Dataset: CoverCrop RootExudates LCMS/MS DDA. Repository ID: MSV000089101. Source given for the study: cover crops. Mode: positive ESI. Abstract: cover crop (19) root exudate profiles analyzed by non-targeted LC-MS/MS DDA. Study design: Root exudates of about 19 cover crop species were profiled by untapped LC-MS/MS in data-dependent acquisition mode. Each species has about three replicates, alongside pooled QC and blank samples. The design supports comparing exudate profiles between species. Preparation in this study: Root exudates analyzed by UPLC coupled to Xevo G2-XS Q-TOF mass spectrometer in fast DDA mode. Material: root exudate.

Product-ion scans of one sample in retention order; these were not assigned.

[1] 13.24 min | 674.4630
strong (>30%): 674.4589 656.5844 634.4484 567.3400 485.3080 478.3262 472.2612 454.3251 437.3427 393.9291 353.2219 293.2029 243.1897 230.0565 207.1326 205.1365 175.0962 117.0960 116.0801 101.0983 81.0717

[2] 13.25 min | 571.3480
strong (>30%): 454.2697 325.3184 247.0589
medium (5-30%): 482.0666 472.2718 447.2932 414.3349 372.2396 358.1070 341.2473 329.0243 323.7791 311.1980 261.1980 247.0444 223.1587 222.1479 210.0901 209.1325 201.1673 189.0182 183.1538 178.1268 163.0196 159.1490 134.0801 133.0979 85.1013

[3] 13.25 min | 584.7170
strong (>30%): 488.0197 464.2911 451.0075 442.3127 440.2623 417.2947 373.2369 371.2439 307.1558 227.2052 175.1548 133.0863 121.0697 115.0819 89.0603
medium (5-30%): 521.3299 488.3569 419.2701 409.4090 373.0063 342.2149 199.0764 107.0849 100.1135

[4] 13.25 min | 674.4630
strong (>30%): 659.0896 612.7548 431.2823 371.2535 340.2195 338.1700 206.1392 157.1317 157.1234 117.0921
medium (5-30%): 636.4592 631.3953 630.5881 546.3757 503.3650 503.3259 501.2924 497.0783 437.1405 389.2777 339.3088 273.2165 186.0390 158.1285 113.0635 93.0724 81.0714 57.0325

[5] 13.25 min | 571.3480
strong (>30%): 247.0576
medium (5-30%): 554.3761 494.0892 472.3925 460.2325 443.3680 426.3148 381.3214 327.2298 326.3124 325.3065 301.0590 295.2584 295.1276 273.1687 257.1586 174.9983 154.0961
weak (<5%): 569.4608 569.1323 563.3734 553.4535 487.3163 467.3875 338.3483 326.2942 283.1012 115.0756

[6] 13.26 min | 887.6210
strong (>30%): 887.6198
medium (5-30%): 880.6199 879.0870 866.5617 852.7908 852.5890 820.3698 667.4249 636.3691 607.4183 546.3199 523.4099 506.3638 303.2043 273.1761 266.1893 214.1361 176.1478 117.0875
weak (<5%): 854.0859 846.9541 656.2463 649.4099 574.3315 485.2988 445.2659 206.1360 59.0502

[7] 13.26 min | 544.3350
strong (>30%): 535.3333 527.4529 517.4331 463.1976 457.4434 423.2972 415.3504 401.1225 380.2334 350.2617 294.2407 209.0776 81.0755
medium (5-30%): 512.3813 498.2072 478.6765 463.2517 462.2220 452.5374 415.6944 412.8326 371.9669 291.1625 288.1123 235.1792 181.1198 177.1333 130.0502

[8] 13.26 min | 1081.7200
strong (>30%): 1065.7820 1060.7627 1026.5952 1024.2278 946.3925 708.4552 676.9047 662.6556 516.2013 499.2451 471.3659 465.3427 423.2987

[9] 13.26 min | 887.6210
strong (>30%): 887.6210
medium (5-30%): 879.6349 879.6051 833.8987 827.5596 796.5445 770.4708 760.9863 752.5009 703.4990 669.0955 505.3624 415.7490 397.2600 389.7692 329.2444 296.2017 273.1823 264.1942 244.1605 233.1732 215.1452 209.1274 175.1335 144.0689 117.0953 115.0767 100.1164

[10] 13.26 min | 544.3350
strong (>30%): 526.4470 517.3069 503.3955 485.2043 481.4062 473.3956 468.2973 467.3319 463.3818 461.1421 445.3007 439.3156 437.8959 429.0903 417.3346 415.1894 410.0704 339.2938 331.0239 274.0821 269.1797 249.2218 248.1721 223.0919 135.1190 135.0944 123.9409 109.0660

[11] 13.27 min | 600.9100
strong (>30%): 543.3521 516.2394 469.3269 445.1162 429.2913 215.1620 177.1150 157.1221 117.0941 115.0744 99.0791 57.0352
medium (5-30%): 554.3582 539.4749 273.2009 133.0848 81.0332

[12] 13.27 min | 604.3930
strong (>30%): 599.6357 598.3499 597.0787 593.0353 587.4377 583.3726 582.8809 564.3009 559.3144 553.4728 533.2349 495.6646 492.1645 437.2253 367.2551 345.8711 324.7515 324.2402 181.0849

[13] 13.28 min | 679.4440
strong (>30%): 671.9569 666.6123 663.5046 646.9274 639.3855 637.8543 599.5549 581.7110 569.3477 512.2568 494.2443 481.0340 407.2917 359.3771 333.2342 316.1985 264.1039 262.0755 165.0553 149.1098 147.0956 115.0741 104.1192 103.0459 101.1172 101.1007 100.1117

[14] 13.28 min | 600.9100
strong (>30%): 157.1243
medium (5-30%): 527.3561 516.2172 429.2925 371.2339 331.2266 306.1340 274.2112 273.2115 265.1618 250.1779 215.1650 177.1167 133.0901 115.0783 115.0734 101.0983 99.0786

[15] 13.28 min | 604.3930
strong (>30%): 583.3710 578.6802 575.8573 568.3567 562.6086 541.3782 503.6937 495.4834 463.4937 301.1741 253.1226 233.1746 209.9837
medium (5-30%): 475.7556 436.2480 221.1651

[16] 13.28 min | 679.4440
strong (>30%): 679.4368
medium (5-30%): 588.3995 516.4540 376.1592
weak (<5%): 671.0303 643.4811 638.3884 624.3802 617.8318 548.3854 507.2081 464.3634 444.9811 401.1387 397.1160 371.2550 307.1116 245.1806 219.0268 217.1510 193.1234 174.1198 103.0700

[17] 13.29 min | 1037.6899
strong (>30%): 1037.6752
weak (<5%): 1029.6489 1019.9648 852.0482 795.8673 677.3213

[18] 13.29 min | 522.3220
strong (>30%): 451.4291 439.9727 433.2542 395.0027 394.4199 369.3516 351.2138 348.1887 322.1021 276.2576 267.0707 249.0248 152.1196 149.0987 138.1273 117.0894 89.0624 57.0668
medium (5-30%): 486.3856 265.2110 191.1081 100.1112

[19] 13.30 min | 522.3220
strong (>30%): 481.3525 454.2240 453.2159 443.3008 437.2329 419.0935 341.1193 341.0645 299.1376 281.0545 261.2564 225.2224 224.0655 215.0437 205.1978 186.0702 173.1580 151.0827 147.1189 142.0121 115.0753 114.0710 106.0773 99.0489 89.0553

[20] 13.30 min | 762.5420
strong (>30%): 750.0766 728.9964 716.4961 716.3319 685.4737 610.4094 603.3837 462.2986 439.3817 350.1966 350.0754 328.2442 315.1661 309.2885 281.1777 266.1292 253.2171 233.1838 223.0774 197.1092 193.1284 169.1128 164.0878 157.1174 157.1061 150.0943 117.0880 82.0340

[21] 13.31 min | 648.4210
strong (>30%): 630.5132 621.4250 608.3611 606.4133 571.5386 563.3539 544.4100 539.8497 539.4095 528.3895 515.3124 510.8210 505.3183 446.2700 386.3091 265.1042 242.8654 234.1085 229.1358 215.1696 175.1376 157.1186 135.9839 114.1132 93.0668

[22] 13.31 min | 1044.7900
strong (>30%): 1044.7812
medium (5-30%): 227.2039
weak (<5%): 1028.6365 1016.6576 982.9460 982.8412 977.7085 977.6761 977.6293 880.5851 832.7603 832.5513 802.8000 736.9949 729.5206 678.5696 676.1085 675.3370 611.8923 530.2867 505.8468 227.2185 177.1090 176.0901 174.1191 117.0900

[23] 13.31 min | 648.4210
strong (>30%): 629.9147 613.5557 612.5402 607.0595 585.4358 580.3353 568.2847 567.2336 564.1788 557.3508 525.3311 515.7202 496.8135 483.1579 445.2916 433.7756 426.2520 411.2833 361.2050 346.2122 309.6888 278.2278 233.1697 221.1293 157.1171 133.0845

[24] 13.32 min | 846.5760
strong (>30%): 846.5731
weak (<5%): 839.1376 818.5150 812.4707 806.2330 790.3955 730.5238 636.7493 501.8864 498.3752 481.8589 463.3201 417.1405 407.3093 385.7900 380.2652 367.2646 298.7255 291.2320 270.1973 233.1804 232.1605 224.1646 175.1490 175.1328 137.1037 117.0987 115.0727

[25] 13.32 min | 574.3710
strong (>30%): 562.8700 559.6483 486.1852 477.5492 477.3872 450.2567 438.2834 411.1365 409.2792 389.2534 367.1269 351.2299 350.2240 271.2466 259.1771 235.1817 215.1516 113.0580 111.0380
medium (5-30%): 569.7100 562.3442 504.3153 497.4480 319.1791 287.1924 226.9945 173.1162

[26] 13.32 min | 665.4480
strong (>30%): 665.4408
medium (5-30%): 647.5923 647.5544 636.4081 621.3414 621.2916 580.5074 554.3316 503.3040 491.3395 469.2628 453.3344 445.2583 423.2462 417.2126 387.2492 331.1785 309.2247 255.1511 252.2347 245.1352 243.1008 231.2040 207.2126 157.1181 156.0154 99.0831 89.0579

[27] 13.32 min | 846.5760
strong (>30%): 846.5795
weak (<5%): 830.9990 828.5845 739.2006 585.8893 556.4244 551.9537 481.8680 481.3483 452.8290 403.3069 367.2649 357.2551 327.7448 321.2493 281.2046 273.2119 261.2248 241.1681 227.1949 203.1395 175.1340 175.0955 173.1139 166.1259 155.1023 108.0832 100.1123

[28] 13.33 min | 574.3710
strong (>30%): 574.3636 566.0324 533.3420 512.2867 503.3175 496.3246 494.4616 351.2383 350.2120 338.2150 305.1719 190.1263 161.1400 120.0641 110.1041 91.0668
medium (5-30%): 533.3892 449.3224 447.2938 430.7665 416.2606 199.0989

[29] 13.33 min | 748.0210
strong (>30%): 604.4087 561.3699 447.2836 310.1990 291.2170 244.1634 237.1501 215.1405 208.1344 186.1248 175.1364 157.1256 115.0750
medium (5-30%): 607.3986 550.3445 450.3199 394.0665 331.2253 233.1705 215.9066 215.1662 179.1150 177.1204 161.1160 133.0892

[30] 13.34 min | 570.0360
strong (>30%): 529.2780 433.2736 410.7562 381.2336 371.2299 198.1240 133.0863 100.1111 89.0639
medium (5-30%): 553.3875 534.5781 525.3496 513.0278 490.4916 459.2901 448.2957 446.2930 437.2742 429.2774 411.2628 379.7286 358.2127 345.1593 239.1530 177.1119 175.1313 159.1364 136.0835
